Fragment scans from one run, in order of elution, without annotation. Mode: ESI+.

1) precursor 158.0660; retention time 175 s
| m/z | rel. int. |
|---|---|
| 91.0555 | 14 |
| 115.0544 | 57 |
| 116.0595 | 10 |
| 117.0583 | 8 |
| 118.0648 | 3 |
| 129.0691 | 3 |
| 130.0642 | 4 |
| 140.0509 | 3 |
| 142.0638 | 12 |
| 142.0727 | 5 |
| 143.0733 | 100 |
| 144.0708 | 2 |
| 144.0792 | 5 |
| 156.0837 | 3 |

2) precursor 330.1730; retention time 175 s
| m/z | rel. int. |
|---|---|
| 70.0671 | 8 |
| 98.0971 | 11 |
| 110.0986 | 18 |
| 112.1123 | 100 |
| 114.0914 | 56 |
| 114.0990 | 13 |
| 121.0671 | 7 |
| 123.0662 | 7 |
| 126.0923 | 8 |
| 130.0577 | 14 |
| 130.0666 | 24 |
| 134.0967 | 36 |
| 150.0572 | 9 |
| 158.0945 | 8 |
| 160.0792 | 8 |
| 172.1354 | 19 |
| 175.1174 | 13 |
| 186.0878 | 8 |
| 196.1523 | 11 |
| 197.0719 | 8 |
| 200.0833 | 7 |
| 200.1663 | 28 |
| 202.0700 | 23 |
| 212.0933 | 8 |
| 214.0841 | 9 |
| 232.1742 | 9 |
| 289.1253 | 13 |
| 330.1698 | 17 |

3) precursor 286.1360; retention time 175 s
| m/z | rel. int. |
|---|---|
| 81.0580 | 20 |
| 85.0268 | 26 |
| 104.1058 | 20 |
| 108.0431 | 30 |
| 109.0268 | 23 |
| 112.1117 | 100 |
| 112.1185 | 69 |
| 114.0925 | 71 |
| 115.0440 | 32 |
| 116.1116 | 23 |
| 126.0579 | 84 |
| 129.0197 | 22 |
| 142.0902 | 23 |
| 143.0823 | 21 |
| 144.0688 | 24 |
| 158.1358 | 23 |
| 160.0400 | 22 |
| 160.9922 | 56 |
| 162.0869 | 27 |
| 168.1039 | 56 |
| 179.1319 | 20 |
| 196.1307 | 30 |
| 197.1078 | 22 |
| 198.1542 | 20 |
| 226.1426 | 20 |
| 240.1331 | 50 |
| 259.1426 | 21 |
| 269.1759 | 20 |

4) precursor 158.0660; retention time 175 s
| m/z | rel. int. |
|---|---|
| 91.0545 | 10 |
| 115.0549 | 59 |
| 116.0510 | 3 |
| 116.0622 | 11 |
| 117.0601 | 7 |
| 118.0632 | 3 |
| 122.0750 | 3 |
| 130.0667 | 8 |
| 131.0716 | 2 |
| 140.0540 | 4 |
| 142.0660 | 16 |
| 143.0739 | 100 |
| 144.0773 | 6 |
| 156.0782 | 3 |

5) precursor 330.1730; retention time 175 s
| m/z | rel. int. |
|---|---|
| 81.0703 | 17 |
| 110.1049 | 37 |
| 112.1120 | 100 |
| 112.1182 | 37 |
| 114.0586 | 19 |
| 114.0918 | 74 |
| 114.0987 | 29 |
| 121.0651 | 28 |
| 126.1278 | 17 |
| 130.0663 | 19 |
| 134.0925 | 24 |
| 134.1011 | 34 |
| 150.0913 | 17 |
| 158.0872 | 20 |
| 172.1300 | 34 |
| 172.1383 | 17 |
| 176.1242 | 35 |
| 177.1016 | 17 |
| 186.1124 | 17 |
| 190.1572 | 27 |
| 190.1663 | 23 |
| 200.1649 | 26 |
| 219.0968 | 20 |
| 229.1261 | 17 |
| 232.1760 | 21 |
| 247.1128 | 21 |
| 270.1198 | 19 |
| 270.1476 | 20 |

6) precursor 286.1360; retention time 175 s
| m/z | rel. int. |
|---|---|
| 70.0645 | 22 |
| 83.0870 | 40 |
| 84.0529 | 33 |
| 85.0340 | 23 |
| 91.0569 | 30 |
| 96.0470 | 22 |
| 97.0294 | 21 |
| 112.1160 | 100 |
| 114.0886 | 24 |
| 122.0715 | 18 |
| 125.0707 | 18 |
| 126.0519 | 54 |
| 126.0604 | 37 |
| 138.0966 | 22 |
| 140.0719 | 19 |
| 142.0891 | 26 |
| 144.0680 | 38 |
| 144.0790 | 32 |
| 158.1358 | 20 |
| 160.0813 | 30 |
| 168.1082 | 24 |
| 173.0980 | 21 |
| 176.1098 | 18 |
| 177.0580 | 20 |
| 187.0868 | 24 |
| 187.1278 | 21 |
| 204.9838 | 25 |
| 268.1916 | 27 |

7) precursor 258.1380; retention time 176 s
| m/z | rel. int. |
|---|---|
| 82.0661 | 4 |
| 83.0527 | 8 |
| 83.0838 | 11 |
| 83.0914 | 7 |
| 96.0751 | 5 |
| 101.0585 | 6 |
| 111.0444 | 16 |
| 111.0524 | 4 |
| 112.0737 | 8 |
| 112.1130 | 70 |
| 113.1164 | 4 |
| 114.0914 | 100 |
| 128.0635 | 4 |
| 128.0719 | 4 |
| 130.0889 | 6 |
| 131.0673 | 5 |
| 137.0930 | 6 |
| 158.0824 | 6 |
| 172.0392 | 21 |
| 198.0539 | 6 |
| 198.0632 | 5 |
| 200.0339 | 13 |
| 200.0442 | 14 |
| 213.0590 | 11 |
| 213.0692 | 38 |
| 214.1333 | 5 |
| 214.1423 | 10 |
| 214.1537 | 4 |

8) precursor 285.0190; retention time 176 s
| m/z | rel. int. |
|---|---|
| 86.0655 | 30 |
| 96.0854 | 25 |
| 98.0568 | 44 |
| 100.1096 | 27 |
| 110.0788 | 30 |
| 112.1114 | 82 |
| 114.0893 | 39 |
| 114.0971 | 29 |
| 120.0854 | 40 |
| 123.0863 | 25 |
| 124.0758 | 43 |
| 125.0699 | 27 |
| 126.0546 | 64 |
| 126.0614 | 85 |
| 126.1303 | 24 |
| 128.1091 | 27 |
| 167.0581 | 33 |
| 168.0700 | 31 |
| 172.1135 | 25 |
| 182.1596 | 37 |
| 185.0979 | 34 |
| 203.1256 | 24 |
| 204.0776 | 38 |
| 224.0995 | 29 |
| 250.1736 | 25 |
| 267.1743 | 24 |
| 267.1915 | 37 |
| 267.2080 | 100 |

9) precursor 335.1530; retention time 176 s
| m/z | rel. int. |
|---|---|
| 83.0571 | 3 |
| 83.0632 | 8 |
| 95.0613 | 4 |
| 100.1224 | 3 |
| 112.1134 | 6 |
| 136.0825 | 6 |
| 154.0827 | 3 |
| 154.0922 | 7 |
| 160.0408 | 4 |
| 165.1381 | 48 |
| 165.1499 | 7 |
| 165.1607 | 3 |
| 166.1420 | 3 |
| 174.0639 | 3 |
| 190.1306 | 5 |
| 193.0721 | 46 |
| 207.1526 | 7 |
| 236.1622 | 9 |
| 242.1145 | 3 |
| 253.1020 | 5 |
| 254.1102 | 7 |
| 275.1525 | 100 |
| 276.1588 | 17 |
| 276.1973 | 4 |
| 282.1875 | 4 |
| 290.1747 | 3 |
| 317.1166 | 4 |
| 318.1471 | 3 |

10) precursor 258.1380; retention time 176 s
| m/z | rel. int. |
|---|---|
| 79.0512 | 8 |
| 83.0510 | 6 |
| 83.0844 | 6 |
| 83.0900 | 5 |
| 96.0821 | 11 |
| 100.0770 | 7 |
| 111.0452 | 19 |
| 112.0760 | 12 |
| 112.1133 | 86 |
| 113.0240 | 6 |
| 114.0901 | 100 |
| 114.0973 | 43 |
| 128.0740 | 6 |
| 130.0650 | 5 |
| 157.0736 | 8 |
| 170.0597 | 6 |
| 172.0383 | 12 |
| 172.0474 | 7 |
| 195.0619 | 12 |
| 198.0555 | 29 |
| 198.0629 | 13 |
| 200.0369 | 18 |
| 212.1293 | 6 |
| 212.1402 | 6 |
| 213.0615 | 29 |
| 213.0721 | 26 |
| 214.1438 | 14 |
| 241.0717 | 5 |

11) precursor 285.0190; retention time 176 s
| m/z | rel. int. |
|---|---|
| 70.0665 | 24 |
| 108.0604 | 33 |
| 108.0807 | 26 |
| 111.0443 | 24 |
| 112.1135 | 100 |
| 114.0934 | 82 |
| 116.0686 | 29 |
| 122.0630 | 20 |
| 125.0288 | 23 |
| 125.0857 | 22 |
| 126.0523 | 35 |
| 126.0594 | 73 |
| 142.0909 | 30 |
| 144.0658 | 25 |
| 154.0587 | 31 |
| 168.0678 | 31 |
| 170.0684 | 22 |
| 182.1564 | 41 |
| 184.1469 | 22 |
| 186.1326 | 24 |
| 189.0731 | 22 |
| 212.1484 | 23 |
| 224.1432 | 24 |
| 226.1205 | 24 |
| 267.1129 | 47 |
| 267.2083 | 73 |
| 267.2182 | 26 |
| 268.1889 | 23 |

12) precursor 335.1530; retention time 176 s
| m/z | rel. int. |
|---|---|
| 55.0602 | 2 |
| 83.0612 | 7 |
| 95.0602 | 2 |
| 112.1146 | 3 |
| 114.0307 | 3 |
| 136.0742 | 3 |
| 142.0292 | 3 |
| 154.0872 | 7 |
| 160.0422 | 6 |
| 165.1391 | 28 |
| 166.1419 | 3 |
| 193.0738 | 47 |
| 207.1392 | 2 |
| 207.1517 | 4 |
| 229.1032 | 3 |
| 236.1624 | 5 |
| 275.1503 | 100 |
| 276.1546 | 10 |

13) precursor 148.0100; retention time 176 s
| m/z | rel. int. |
|---|---|
| 75.0247 | 3 |
| 76.0184 | 5 |
| 77.0390 | 5 |
| 88.9626 | 6 |
| 91.0555 | 10 |
| 92.0571 | 5 |
| 93.0525 | 4 |
| 102.0347 | 100 |
| 105.0296 | 3 |
| 105.0571 | 4 |
| 108.0534 | 4 |
| 117.0535 | 4 |
| 117.0593 | 3 |
| 118.0702 | 5 |
| 119.0737 | 3 |
| 120.0831 | 7 |
| 122.0973 | 2 |
| 130.0283 | 43 |
| 131.0288 | 2 |
| 131.0378 | 3 |
| 131.0490 | 3 |
| 132.0774 | 7 |
| 132.0873 | 9 |
| 133.0512 | 9 |
| 133.0672 | 5 |
| 133.0839 | 4 |
| 133.0976 | 2 |
| 146.1001 | 3 |

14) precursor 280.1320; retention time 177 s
| m/z | rel. int. |
|---|---|
| 83.0599 | 14 |
| 109.0697 | 3 |
| 109.0777 | 10 |
| 112.1147 | 3 |
| 133.0653 | 4 |
| 134.0664 | 6 |
| 136.0836 | 4 |
| 148.0889 | 3 |
| 152.0835 | 12 |
| 153.0671 | 5 |
| 154.0960 | 6 |
| 154.1072 | 2 |
| 165.1386 | 3 |
| 167.0806 | 3 |
| 177.0492 | 2 |
| 180.0773 | 15 |
| 180.0845 | 6 |
| 181.0618 | 100 |
| 182.0672 | 4 |
| 198.0878 | 23 |
| 199.0748 | 5 |
| 199.0928 | 3 |
| 201.0472 | 2 |
| 202.0515 | 3 |
| 234.1543 | 3 |
| 234.1696 | 2 |
| 262.1573 | 6 |
| 263.1409 | 13 |

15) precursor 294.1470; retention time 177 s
| m/z | rel. int. |
|---|---|
| 91.0566 | 18 |
| 97.0770 | 16 |
| 105.0337 | 81 |
| 112.1100 | 20 |
| 119.0466 | 19 |
| 119.0537 | 15 |
| 120.0821 | 10 |
| 121.0416 | 11 |
| 121.0667 | 12 |
| 124.0430 | 23 |
| 136.0765 | 100 |
| 137.1060 | 19 |
| 139.0527 | 11 |
| 146.0655 | 15 |
| 150.0794 | 45 |
| 165.0633 | 13 |
| 167.0796 | 11 |
| 177.0246 | 11 |
| 179.0894 | 10 |
| 179.1636 | 14 |
| 181.0896 | 11 |
| 206.1336 | 20 |
| 212.1042 | 12 |
| 213.0928 | 29 |
| 218.1156 | 11 |
| 222.1520 | 15 |
| 235.1450 | 10 |
| 269.1103 | 13 |

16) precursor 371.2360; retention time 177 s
| m/z | rel. int. |
|---|---|
| 96.0815 | 3 |
| 112.1106 | 7 |
| 112.1174 | 5 |
| 114.0913 | 100 |
| 115.0943 | 3 |
| 126.1371 | 3 |
| 127.0883 | 3 |
| 128.0694 | 6 |
| 128.1417 | 3 |
| 129.1029 | 5 |
| 130.0504 | 3 |
| 131.1158 | 5 |
| 160.0718 | 2 |
| 160.0806 | 2 |
| 178.1248 | 4 |
| 184.0791 | 3 |
| 210.1463 | 5 |
| 224.1287 | 6 |
| 227.1754 | 51 |
| 228.1576 | 3 |
| 228.1828 | 4 |
| 244.2048 | 5 |
| 253.0873 | 2 |
| 256.1510 | 3 |
| 271.1558 | 6 |
| 271.1696 | 2 |
| 300.1814 | 72 |
| 354.2395 | 4 |

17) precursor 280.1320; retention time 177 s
| m/z | rel. int. |
|---|---|
| 83.0559 | 3 |
| 83.0617 | 12 |
| 109.0751 | 11 |
| 109.0823 | 4 |
| 112.1120 | 6 |
| 120.0831 | 3 |
| 133.0641 | 3 |
| 134.0645 | 3 |
| 134.0723 | 3 |
| 136.0850 | 5 |
| 136.0942 | 6 |
| 147.0800 | 3 |
| 152.0819 | 12 |
| 153.0687 | 3 |
| 154.0933 | 3 |
| 154.1000 | 5 |
| 180.0766 | 17 |
| 181.0608 | 100 |
| 182.0603 | 4 |
| 198.0853 | 18 |
| 198.0957 | 17 |
| 198.1132 | 3 |
| 198.1261 | 3 |
| 201.0481 | 3 |
| 202.0468 | 5 |
| 234.1589 | 4 |
| 262.1534 | 7 |
| 263.1387 | 11 |

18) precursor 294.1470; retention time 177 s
| m/z | rel. int. |
|---|---|
| 91.0534 | 19 |
| 97.0759 | 15 |
| 105.0294 | 13 |
| 105.0359 | 28 |
| 119.0522 | 25 |
| 121.0648 | 11 |
| 136.0540 | 13 |
| 136.0750 | 100 |
| 137.0694 | 12 |
| 140.0789 | 13 |
| 144.0699 | 13 |
| 146.0980 | 20 |
| 147.0530 | 11 |
| 150.0809 | 63 |
| 161.1093 | 12 |
| 166.1017 | 11 |
| 167.0825 | 11 |
| 175.0770 | 12 |
| 179.1597 | 15 |
| 188.1068 | 14 |
| 197.0958 | 12 |
| 201.1060 | 16 |
| 210.1106 | 27 |
| 212.1021 | 11 |
| 213.0863 | 35 |
| 232.0748 | 12 |
| 276.1629 | 14 |
| 277.1565 | 11 |

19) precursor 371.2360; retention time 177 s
| m/z | rel. int. |
|---|---|
| 96.0791 | 2 |
| 100.1108 | 5 |
| 112.1127 | 8 |
| 114.0923 | 100 |
| 115.0948 | 5 |
| 128.0708 | 8 |
| 128.0841 | 2 |
| 129.1031 | 3 |
| 131.1188 | 7 |
| 161.0763 | 2 |
| 167.1072 | 3 |
| 177.0957 | 4 |
| 206.1146 | 3 |
| 209.1644 | 3 |
| 210.1487 | 4 |
| 214.1464 | 3 |
| 224.1270 | 7 |
| 226.1360 | 3 |
| 227.1763 | 66 |
| 228.1626 | 5 |
| 228.1778 | 6 |
| 244.2009 | 6 |
| 244.2145 | 2 |
| 271.1523 | 3 |
| 271.1667 | 6 |
| 282.1706 | 2 |
| 299.1993 | 2 |
| 300.1820 | 69 |

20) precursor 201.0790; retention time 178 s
| m/z | rel. int. |
|---|---|
| 77.0391 | 20 |
| 91.0523 | 22 |
| 93.0758 | 24 |
| 103.0546 | 20 |
| 112.1122 | 23 |
| 115.0602 | 22 |
| 120.0906 | 15 |
| 128.0626 | 18 |
| 129.0722 | 31 |
| 131.0479 | 17 |
| 131.0638 | 30 |
| 131.0848 | 22 |
| 136.1103 | 30 |
| 140.0626 | 20 |
| 141.0856 | 16 |
| 145.0791 | 26 |
| 145.0862 | 15 |
| 145.0995 | 24 |
| 146.0953 | 24 |
| 155.0524 | 15 |
| 155.0592 | 28 |
| 156.0412 | 24 |
| 156.0508 | 25 |
| 157.0488 | 100 |
| 157.0859 | 22 |
| 158.0859 | 17 |
| 158.0956 | 15 |
| 183.0452 | 16 |

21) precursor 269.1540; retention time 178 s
| m/z | rel. int. |
|---|---|
| 70.0625 | 6 |
| 70.0677 | 5 |
| 83.0605 | 3 |
| 83.0824 | 4 |
| 83.0885 | 7 |
| 110.0691 | 2 |
| 111.0545 | 6 |
| 112.0727 | 6 |
| 112.0786 | 16 |
| 112.1134 | 100 |
| 116.0711 | 12 |
| 123.0828 | 2 |
| 124.0725 | 2 |
| 125.0717 | 3 |
| 138.0953 | 4 |
| 140.0696 | 3 |
| 141.0604 | 4 |
| 152.0725 | 3 |
| 156.0885 | 3 |
| 158.0858 | 8 |
| 158.1216 | 7 |
| 170.0829 | 3 |
| 170.1261 | 5 |
| 171.0933 | 3 |
| 187.1078 | 5 |
| 188.1048 | 2 |
| 251.1945 | 2 |
| 252.1968 | 4 |

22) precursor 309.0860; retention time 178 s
| m/z | rel. int. |
|---|---|
| 105.0352 | 55 |
| 109.0661 | 21 |
| 112.1117 | 62 |
| 121.0408 | 23 |
| 123.1040 | 37 |
| 124.0821 | 30 |
| 126.1290 | 18 |
| 135.0786 | 19 |
| 135.0870 | 29 |
| 137.0716 | 70 |
| 144.0704 | 19 |
| 145.0503 | 20 |
| 145.0576 | 19 |
| 146.0725 | 20 |
| 160.0771 | 20 |
| 175.0598 | 90 |
| 205.0692 | 47 |
| 205.0804 | 21 |
| 205.1237 | 19 |
| 210.1110 | 20 |
| 225.0547 | 18 |
| 235.0809 | 100 |
| 237.1619 | 32 |
| 246.1539 | 21 |
| 251.1478 | 21 |
| 253.1459 | 21 |
| 263.1475 | 22 |
| 303.0674 | 25 |

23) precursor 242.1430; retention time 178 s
| m/z | rel. int. |
|---|---|
| 70.0766 | 5 |
| 77.0383 | 4 |
| 79.0519 | 5 |
| 83.0896 | 18 |
| 96.0795 | 7 |
| 97.0693 | 6 |
| 100.0783 | 7 |
| 107.0530 | 5 |
| 111.0465 | 8 |
| 112.1128 | 100 |
| 113.0232 | 7 |
| 113.1145 | 5 |
| 114.0923 | 68 |
| 115.1017 | 12 |
| 116.0512 | 11 |
| 123.0979 | 4 |
| 137.0975 | 5 |
| 152.1136 | 5 |
| 155.0925 | 7 |
| 155.1149 | 5 |
| 158.0927 | 5 |
| 160.1020 | 9 |
| 171.0980 | 5 |
| 183.0934 | 4 |
| 196.0741 | 7 |
| 198.0754 | 6 |
| 198.1214 | 6 |
| 224.1123 | 7 |

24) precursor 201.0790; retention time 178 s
| m/z | rel. int. |
|---|---|
| 91.0552 | 45 |
| 91.0629 | 21 |
| 94.0679 | 21 |
| 100.0455 | 21 |
| 106.0659 | 33 |
| 109.0779 | 20 |
| 111.0580 | 26 |
| 118.0669 | 47 |
| 127.0550 | 28 |
| 128.0603 | 28 |
| 129.0684 | 36 |
| 129.0760 | 29 |
| 130.0685 | 21 |
| 131.0791 | 32 |
| 132.0648 | 24 |
| 132.0879 | 80 |
| 144.0815 | 20 |
| 144.0991 | 22 |
| 155.0535 | 44 |
| 155.0736 | 23 |
| 156.0379 | 27 |
| 156.0459 | 24 |
| 157.0482 | 100 |
| 157.0596 | 28 |
| 161.0444 | 24 |
| 175.0570 | 21 |
| 176.0562 | 20 |
| 182.0766 | 23 |

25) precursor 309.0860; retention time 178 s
| m/z | rel. int. |
|---|---|
| 83.0593 | 32 |
| 89.0442 | 23 |
| 95.0536 | 27 |
| 105.0333 | 50 |
| 105.0439 | 29 |
| 108.0849 | 21 |
| 121.0643 | 27 |
| 135.0796 | 31 |
| 139.0542 | 27 |
| 140.0775 | 30 |
| 145.0489 | 39 |
| 149.0307 | 22 |
| 150.0576 | 27 |
| 150.0946 | 25 |
| 152.1464 | 23 |
| 165.1380 | 56 |
| 175.0594 | 100 |
| 181.0695 | 19 |
| 186.0617 | 26 |
| 205.0717 | 42 |
| 205.1409 | 20 |
| 206.1283 | 21 |
| 211.1090 | 20 |
| 226.1307 | 24 |
| 235.0781 | 60 |
| 235.0930 | 30 |
| 238.1523 | 25 |
| 292.1967 | 28 |

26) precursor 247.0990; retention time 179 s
| m/z | rel. int. |
|---|---|
| 56.0504 | 6 |
| 83.0864 | 11 |
| 86.0378 | 8 |
| 88.0377 | 7 |
| 118.0662 | 6 |
| 120.0796 | 13 |
| 123.0890 | 6 |
| 124.0416 | 6 |
| 128.0626 | 6 |
| 129.0677 | 7 |
| 132.0846 | 14 |
| 136.0741 | 7 |
| 145.0876 | 6 |
| 148.0411 | 7 |
| 148.0701 | 12 |
| 148.0951 | 6 |
| 153.1041 | 7 |
| 158.0960 | 10 |
| 160.1229 | 6 |
| 165.0692 | 10 |
| 165.1073 | 10 |
| 166.0506 | 100 |
| 166.0973 | 16 |
| 167.0846 | 11 |
| 167.0932 | 12 |
| 188.1452 | 8 |
| 190.0887 | 9 |
| 207.0353 | 6 |

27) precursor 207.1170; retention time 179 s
| m/z | rel. int. |
|---|---|
| 79.0533 | 7 |
| 81.0440 | 10 |
| 82.0480 | 8 |
| 83.0607 | 19 |
| 83.0680 | 20 |
| 84.9567 | 10 |
| 84.9659 | 8 |
| 96.0678 | 13 |
| 96.0766 | 11 |
| 97.0778 | 11 |
| 106.0676 | 12 |
| 107.0738 | 9 |
| 108.0481 | 17 |
| 109.0804 | 10 |
| 120.0791 | 15 |
| 122.1003 | 9 |
| 125.0719 | 100 |
| 126.0795 | 17 |
| 132.0859 | 18 |
| 133.0859 | 10 |
| 133.0944 | 9 |
| 135.0831 | 11 |
| 148.1138 | 25 |
| 151.0995 | 11 |
| 162.1283 | 30 |
| 178.1171 | 11 |
| 178.1249 | 24 |
| 190.1220 | 9 |

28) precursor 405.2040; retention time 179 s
| m/z | rel. int. |
|---|---|
| 108.0425 | 10 |
| 108.0841 | 10 |
| 112.1136 | 20 |
| 118.0526 | 10 |
| 156.0780 | 10 |
| 160.0615 | 9 |
| 160.0721 | 30 |
| 175.1235 | 10 |
| 177.0965 | 45 |
| 211.1337 | 22 |
| 212.1334 | 10 |
| 214.1402 | 10 |
| 214.1526 | 18 |
| 215.1183 | 9 |
| 242.1445 | 9 |
| 244.1552 | 20 |
| 268.1408 | 13 |
| 286.1552 | 20 |
| 286.1743 | 22 |
| 304.1848 | 24 |
| 332.2099 | 11 |
| 370.1852 | 19 |
| 373.2220 | 11 |
| 375.2399 | 11 |
| 387.2258 | 100 |
| 388.1994 | 19 |
| 388.2196 | 11 |
| 405.2088 | 20 |

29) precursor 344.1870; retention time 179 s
| m/z | rel. int. |
|---|---|
| 86.0592 | 26 |
| 86.0646 | 11 |
| 87.0431 | 6 |
| 96.0798 | 8 |
| 100.1102 | 16 |
| 104.0705 | 8 |
| 112.0484 | 8 |
| 112.1124 | 14 |
| 114.0918 | 100 |
| 116.0724 | 12 |
| 123.0477 | 10 |
| 134.0999 | 15 |
| 150.0937 | 14 |
| 165.0584 | 8 |
| 184.1420 | 8 |
| 195.1505 | 11 |
| 196.1348 | 8 |
| 196.1685 | 13 |
| 198.0929 | 6 |
| 200.1288 | 54 |
| 201.1312 | 7 |
| 206.1183 | 6 |
| 213.1630 | 13 |
| 213.1973 | 10 |
| 231.1644 | 9 |
| 231.1912 | 6 |
| 243.1532 | 7 |
| 285.2016 | 9 |

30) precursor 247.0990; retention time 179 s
| m/z | rel. int. |
|---|---|
| 85.0300 | 21 |
| 96.0454 | 9 |
| 112.1207 | 10 |
| 120.0775 | 16 |
| 120.0860 | 17 |
| 121.0894 | 10 |
| 123.0911 | 16 |
| 124.0390 | 18 |
| 131.0720 | 12 |
| 132.0827 | 21 |
| 139.0213 | 10 |
| 148.0883 | 8 |
| 153.1030 | 9 |
| 158.0713 | 10 |
| 158.1011 | 9 |
| 164.1155 | 8 |
| 165.0722 | 19 |
| 165.1003 | 11 |
| 165.1361 | 9 |
| 166.0505 | 100 |
| 166.0603 | 19 |
| 166.0876 | 18 |
| 166.0986 | 31 |
| 167.0813 | 16 |
| 174.0560 | 10 |
| 175.0890 | 10 |
| 202.1262 | 10 |
| 205.1073 | 8 |

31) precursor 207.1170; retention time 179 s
| m/z | rel. int. |
|---|---|
| 80.0537 | 13 |
| 81.0441 | 16 |
| 83.0653 | 17 |
| 96.0689 | 14 |
| 97.0789 | 11 |
| 106.0666 | 13 |
| 107.0474 | 11 |
| 107.0554 | 12 |
| 108.0460 | 40 |
| 109.0638 | 9 |
| 109.0767 | 14 |
| 117.0808 | 8 |
| 118.0705 | 8 |
| 120.0829 | 14 |
| 121.0876 | 7 |
| 124.0762 | 8 |
| 125.0732 | 100 |
| 133.0916 | 13 |
| 134.0946 | 13 |
| 135.1062 | 13 |
| 146.0932 | 7 |
| 148.1122 | 52 |
| 150.0921 | 8 |
| 151.0939 | 9 |
| 162.1306 | 27 |
| 178.0916 | 9 |
| 178.1222 | 38 |
| 190.1266 | 20 |

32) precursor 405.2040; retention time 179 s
| m/z | rel. int. |
|---|---|
| 96.0551 | 37 |
| 96.0602 | 19 |
| 110.0729 | 20 |
| 118.0511 | 33 |
| 126.0530 | 19 |
| 159.0853 | 22 |
| 160.0784 | 24 |
| 162.1020 | 26 |
| 177.0998 | 100 |
| 178.0889 | 22 |
| 184.1394 | 22 |
| 190.1209 | 26 |
| 208.1402 | 22 |
| 214.1434 | 30 |
| 214.1584 | 19 |
| 232.1652 | 26 |
| 286.1591 | 80 |
| 286.1815 | 31 |
| 295.1576 | 42 |
| 304.1708 | 36 |
| 316.1833 | 19 |
| 317.1862 | 28 |
| 357.2361 | 20 |
| 370.1802 | 36 |
| 387.2164 | 63 |
| 387.2385 | 56 |
| 388.1977 | 62 |
| 388.2168 | 62 |

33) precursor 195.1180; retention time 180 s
| m/z | rel. int. |
|---|---|
| 83.0831 | 4 |
| 91.0544 | 4 |
| 95.0250 | 21 |
| 95.0608 | 100 |
| 96.0596 | 6 |
| 111.0535 | 3 |
| 113.0717 | 37 |
| 120.0753 | 2 |
| 147.0464 | 2 |
| 167.0804 | 2 |
| 177.1054 | 3 |
| 195.1198 | 3 |

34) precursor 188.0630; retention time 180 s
| m/z | rel. int. |
|---|---|
| 68.0257 | 6 |
| 77.0384 | 5 |
| 77.0429 | 3 |
| 85.0498 | 8 |
| 85.0572 | 5 |
| 91.0589 | 6 |
| 104.0500 | 100 |
| 105.0515 | 6 |
| 115.0533 | 7 |
| 116.0533 | 7 |
| 117.0680 | 3 |
| 118.0663 | 11 |
| 118.0720 | 5 |
| 121.0771 | 5 |
| 131.0533 | 2 |
| 142.0663 | 3 |
| 143.0714 | 2 |
| 144.0454 | 18 |
| 144.0529 | 5 |
| 144.0822 | 8 |
| 145.0970 | 3 |
| 146.0730 | 9 |
| 157.0916 | 2 |
| 158.0950 | 10 |
| 159.1018 | 5 |
| 172.1136 | 3 |
| 172.1248 | 3 |
| 174.0679 | 3 |

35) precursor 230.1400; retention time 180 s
| m/z | rel. int. |
|---|---|
| 55.0564 | 10 |
| 80.0522 | 10 |
| 83.0880 | 19 |
| 95.0618 | 11 |
| 103.0598 | 16 |
| 112.1136 | 31 |
| 112.1225 | 26 |
| 118.0676 | 16 |
| 130.0579 | 12 |
| 130.0703 | 49 |
| 131.0663 | 11 |
| 134.0971 | 18 |
| 143.0641 | 10 |
| 143.0764 | 40 |
| 144.0926 | 13 |
| 145.0884 | 10 |
| 147.0856 | 10 |
| 148.0822 | 23 |
| 149.0728 | 27 |
| 154.0646 | 21 |
| 157.0889 | 11 |
| 158.0969 | 100 |
| 168.0810 | 18 |
| 172.1121 | 13 |
| 184.0728 | 25 |
| 185.1127 | 10 |
| 186.1311 | 11 |
| 202.1073 | 10 |

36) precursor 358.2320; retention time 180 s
| m/z | rel. int. |
|---|---|
| 96.0804 | 17 |
| 100.0820 | 26 |
| 100.1139 | 98 |
| 102.0567 | 18 |
| 112.1129 | 87 |
| 114.0877 | 100 |
| 114.0954 | 65 |
| 115.0963 | 20 |
| 117.1405 | 20 |
| 123.0847 | 21 |
| 128.1408 | 22 |
| 146.0969 | 62 |
| 148.1375 | 26 |
| 196.1632 | 17 |
| 209.1651 | 30 |
| 212.0926 | 21 |
| 213.1990 | 100 |
| 227.1739 | 18 |
| 228.1612 | 64 |
| 228.1759 | 28 |
| 245.1837 | 39 |
| 245.2056 | 17 |
| 247.1001 | 18 |
| 258.1428 | 20 |
| 300.1812 | 34 |
| 301.1853 | 21 |
| 322.2485 | 38 |
| 340.2593 | 59 |

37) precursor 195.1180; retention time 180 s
| m/z | rel. int. |
|---|---|
| 68.0483 | 3 |
| 80.0492 | 2 |
| 95.0241 | 8 |
| 95.0618 | 100 |
| 96.0616 | 2 |
| 96.0689 | 2 |
| 113.0697 | 24 |
| 113.0755 | 15 |
| 146.1055 | 3 |
| 168.0823 | 2 |

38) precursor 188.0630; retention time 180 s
| m/z | rel. int. |
|---|---|
| 65.0423 | 3 |
| 68.0261 | 4 |
| 77.0368 | 5 |
| 77.0461 | 4 |
| 85.0506 | 3 |
| 91.0537 | 4 |
| 103.0532 | 3 |
| 104.0496 | 100 |
| 105.0547 | 9 |
| 115.0525 | 3 |
| 115.0575 | 3 |
| 116.0507 | 6 |
| 117.0589 | 7 |
| 118.0628 | 6 |
| 120.0866 | 5 |
| 121.0795 | 3 |
| 128.0616 | 6 |
| 143.0572 | 3 |
| 143.0717 | 7 |
| 144.0450 | 7 |
| 144.0817 | 6 |
| 145.0865 | 4 |
| 146.0709 | 11 |
| 146.0774 | 4 |
| 146.0966 | 7 |
| 158.0933 | 3 |
| 159.1041 | 3 |
| 173.0774 | 3 |

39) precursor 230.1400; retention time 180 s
| m/z | rel. int. |
|---|---|
| 101.0578 | 10 |
| 101.0675 | 11 |
| 108.0637 | 16 |
| 112.1098 | 27 |
| 112.1162 | 38 |
| 116.0541 | 12 |
| 118.0651 | 36 |
| 118.0733 | 21 |
| 130.0641 | 49 |
| 134.0961 | 14 |
| 141.0744 | 13 |
| 142.0663 | 11 |
| 143.0748 | 49 |
| 144.0779 | 13 |
| 144.0865 | 23 |
| 146.0588 | 25 |
| 148.0842 | 10 |
| 157.0817 | 16 |
| 157.0909 | 12 |
| 158.0980 | 100 |
| 159.0907 | 13 |
| 159.0997 | 13 |
| 160.1266 | 12 |
| 168.0827 | 16 |
| 174.0976 | 10 |
| 185.1026 | 11 |
| 186.1295 | 14 |
| 214.0962 | 12 |

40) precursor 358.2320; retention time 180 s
| m/z | rel. int. |
|---|---|
| 100.1114 | 36 |
| 112.1102 | 26 |
| 112.1175 | 8 |
| 114.0927 | 100 |
| 115.0946 | 12 |
| 146.0971 | 22 |
| 146.1053 | 9 |
| 147.0838 | 11 |
| 148.1116 | 11 |
| 160.0687 | 8 |
| 196.1661 | 14 |
| 196.1754 | 11 |
| 209.1647 | 30 |
| 210.1517 | 10 |
| 213.1992 | 39 |
| 227.1795 | 13 |
| 228.1623 | 29 |
| 230.2225 | 16 |
| 245.1908 | 12 |
| 258.1469 | 9 |
| 259.1811 | 8 |
| 300.1737 | 18 |
| 300.1840 | 22 |
| 301.1945 | 10 |
| 322.2523 | 16 |
| 340.2560 | 16 |
| 340.2712 | 10 |
| 358.2343 | 9 |

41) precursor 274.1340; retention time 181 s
| m/z | rel. int. |
|---|---|
| 70.0287 | 45 |
| 74.0237 | 54 |
| 79.0528 | 19 |
| 83.0835 | 25 |
| 83.0877 | 38 |
| 87.0409 | 31 |
| 88.0373 | 69 |
| 88.0446 | 69 |
| 91.0566 | 28 |
| 99.0103 | 36 |
| 101.0586 | 18 |
| 101.0644 | 19 |
| 107.0484 | 26 |
| 112.1122 | 22 |
| 114.0530 | 29 |
| 114.0605 | 30 |
| 116.0335 | 84 |
| 119.0526 | 72 |
| 128.0686 | 34 |
| 128.0759 | 26 |
| 130.0644 | 30 |
| 131.0746 | 27 |
| 134.0413 | 38 |
| 134.0500 | 52 |
| 156.1035 | 18 |
| 157.0492 | 100 |
| 214.1510 | 25 |
| 240.0695 | 18 |

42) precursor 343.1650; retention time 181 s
| m/z | rel. int. |
|---|---|
| 91.0514 | 19 |
| 96.0555 | 43 |
| 103.0585 | 10 |
| 108.0560 | 100 |
| 110.0722 | 17 |
| 111.0749 | 11 |
| 111.0805 | 18 |
| 112.1139 | 24 |
| 114.0906 | 17 |
| 116.0694 | 22 |
| 116.0797 | 12 |
| 130.0722 | 10 |
| 134.0959 | 29 |
| 134.1031 | 14 |
| 136.0728 | 10 |
| 138.0988 | 13 |
| 146.0950 | 10 |
| 153.1299 | 14 |
| 206.1290 | 75 |
| 207.1291 | 10 |
| 224.1276 | 10 |
| 224.1351 | 29 |
| 224.1467 | 25 |
| 231.1933 | 13 |
| 242.1480 | 54 |
| 242.1607 | 29 |
| 243.1502 | 12 |
| 326.1819 | 17 |

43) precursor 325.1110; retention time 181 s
| m/z | rel. int. |
|---|---|
| 84.0462 | 18 |
| 110.0732 | 48 |
| 112.0415 | 21 |
| 112.0803 | 15 |
| 112.1114 | 25 |
| 112.1194 | 16 |
| 133.0625 | 100 |
| 147.0788 | 40 |
| 147.0876 | 15 |
| 149.0657 | 14 |
| 156.0773 | 25 |
| 160.0576 | 15 |
| 167.1184 | 16 |
| 177.0172 | 18 |
| 177.0318 | 16 |
| 181.0869 | 13 |
| 193.0784 | 14 |
| 193.0900 | 36 |
| 197.0952 | 14 |
| 213.1218 | 20 |
| 224.1813 | 15 |
| 225.0884 | 14 |
| 243.0994 | 17 |
| 244.1116 | 16 |
| 253.1907 | 14 |
| 308.1573 | 14 |
| 310.0486 | 40 |
| 310.0588 | 18 |

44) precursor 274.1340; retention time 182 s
| m/z | rel. int. |
|---|---|
| 70.0298 | 13 |
| 74.0255 | 46 |
| 74.0315 | 13 |
| 83.0853 | 22 |
| 87.0439 | 10 |
| 87.0493 | 10 |
| 88.0405 | 100 |
| 99.0097 | 33 |
| 101.0568 | 10 |
| 101.0648 | 11 |
| 109.0687 | 13 |
| 111.0699 | 10 |
| 114.0560 | 11 |
| 116.0340 | 44 |
| 116.0392 | 17 |
| 117.0688 | 9 |
| 119.0508 | 14 |
| 132.0927 | 16 |
| 134.0445 | 24 |
| 144.0670 | 15 |
| 146.0864 | 19 |
| 156.1013 | 27 |
| 157.0502 | 65 |
| 162.0954 | 15 |
| 175.0927 | 16 |
| 216.1312 | 9 |
| 245.1350 | 10 |
| 257.1483 | 11 |

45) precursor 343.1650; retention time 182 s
| m/z | rel. int. |
|---|---|
| 91.0566 | 9 |
| 95.0925 | 7 |
| 96.0559 | 48 |
| 108.0570 | 80 |
| 111.0791 | 28 |
| 111.0844 | 12 |
| 112.0837 | 11 |
| 112.1126 | 27 |
| 114.0903 | 10 |
| 116.0727 | 24 |
| 134.0957 | 22 |
| 136.0785 | 10 |
| 146.0928 | 9 |
| 152.1149 | 12 |
| 153.1272 | 14 |
| 153.1358 | 8 |
| 165.0537 | 14 |
| 166.1389 | 25 |
| 181.0713 | 8 |
| 196.1347 | 24 |
| 206.1293 | 86 |
| 224.1375 | 46 |
| 224.1472 | 27 |
| 226.1549 | 7 |
| 238.1326 | 7 |
| 242.1503 | 100 |
| 243.1525 | 10 |
| 251.1517 | 13 |

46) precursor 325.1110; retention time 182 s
| m/z | rel. int. |
|---|---|
| 87.0576 | 19 |
| 95.0616 | 21 |
| 110.0695 | 56 |
| 110.0787 | 20 |
| 110.0996 | 22 |
| 112.0428 | 27 |
| 112.1113 | 100 |
| 116.0739 | 22 |
| 120.0804 | 29 |
| 133.0643 | 30 |
| 142.0940 | 22 |
| 147.0648 | 19 |
| 149.0577 | 23 |
| 149.0739 | 20 |
| 160.0580 | 19 |
| 164.1113 | 39 |
| 165.0933 | 26 |
| 166.1289 | 21 |
| 194.0720 | 20 |
| 194.1197 | 39 |
| 219.1522 | 21 |
| 226.1081 | 36 |
| 227.1436 | 23 |
| 231.0639 | 19 |
| 244.1020 | 19 |
| 280.1657 | 29 |
| 303.1120 | 25 |
| 310.0498 | 61 |

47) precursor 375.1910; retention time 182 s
| m/z | rel. int. |
|---|---|
| 96.0568 | 9 |
| 98.0672 | 6 |
| 108.0551 | 17 |
| 116.0811 | 24 |
| 116.0888 | 7 |
| 135.0812 | 6 |
| 136.0747 | 7 |
| 147.0777 | 9 |
| 152.1206 | 7 |
| 171.0891 | 7 |
| 206.1296 | 51 |
| 216.1378 | 14 |
| 216.1509 | 7 |
| 217.1466 | 7 |
| 220.1452 | 13 |
| 220.1575 | 7 |
| 224.1358 | 16 |
| 224.1527 | 8 |
| 226.1644 | 7 |
| 242.1502 | 100 |
| 243.1566 | 13 |
| 256.1681 | 26 |
| 272.1685 | 6 |
| 274.1773 | 24 |
| 275.1873 | 6 |
| 343.1987 | 63 |
| 344.2079 | 9 |
| 357.2152 | 26 |

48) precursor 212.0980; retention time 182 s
| m/z | rel. int. |
|---|---|
| 83.0855 | 4 |
| 83.0916 | 2 |
| 84.0451 | 14 |
| 84.0526 | 4 |
| 85.0291 | 40 |
| 91.0524 | 3 |
| 95.0119 | 4 |
| 95.0169 | 4 |
| 96.0442 | 2 |
| 102.0538 | 7 |
| 102.0603 | 3 |
| 112.1148 | 2 |
| 115.0548 | 3 |
| 130.0504 | 100 |
| 131.0521 | 4 |
| 131.0804 | 2 |
| 167.0643 | 2 |
| 186.1420 | 2 |
| 195.1500 | 4 |
| 212.0987 | 3 |

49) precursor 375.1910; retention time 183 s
| m/z | rel. int. |
|---|---|
| 85.0661 | 4 |
| 98.0783 | 6 |
| 108.0588 | 22 |
| 112.1123 | 8 |
| 116.0803 | 11 |
| 116.0882 | 7 |
| 122.0949 | 4 |
| 130.0507 | 5 |
| 136.0757 | 5 |
| 152.1152 | 7 |
| 153.1285 | 11 |
| 206.1302 | 51 |
| 207.1431 | 4 |
| 224.1439 | 19 |
| 225.1439 | 6 |
| 226.1613 | 7 |
| 242.1511 | 100 |
| 242.1644 | 22 |
| 243.1490 | 6 |
| 243.1606 | 6 |
| 256.1696 | 18 |
| 257.1793 | 4 |
| 274.1810 | 20 |
| 328.1502 | 5 |
| 330.2036 | 7 |
| 343.2009 | 46 |
| 344.1972 | 6 |
| 357.2106 | 6 |

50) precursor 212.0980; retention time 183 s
| m/z | rel. int. |
|---|---|
| 83.0880 | 4 |
| 84.0455 | 16 |
| 85.0292 | 48 |
| 95.0173 | 4 |
| 102.0560 | 15 |
| 102.0676 | 3 |
| 113.0734 | 2 |
| 130.0503 | 100 |
| 141.0762 | 2 |

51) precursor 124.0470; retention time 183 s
| m/z | rel. int. |
|---|---|
| 77.0388 | 100 |
| 78.0436 | 4 |
| 79.0547 | 38 |
| 80.0570 | 2 |
| 106.0655 | 38 |
| 107.0701 | 2 |

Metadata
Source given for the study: cover crops
Preparation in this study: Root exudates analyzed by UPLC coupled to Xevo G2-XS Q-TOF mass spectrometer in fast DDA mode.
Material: root exudate
Dataset: CoverCrop RootExudates LCMS/MS DDA
Keywords: cover crops
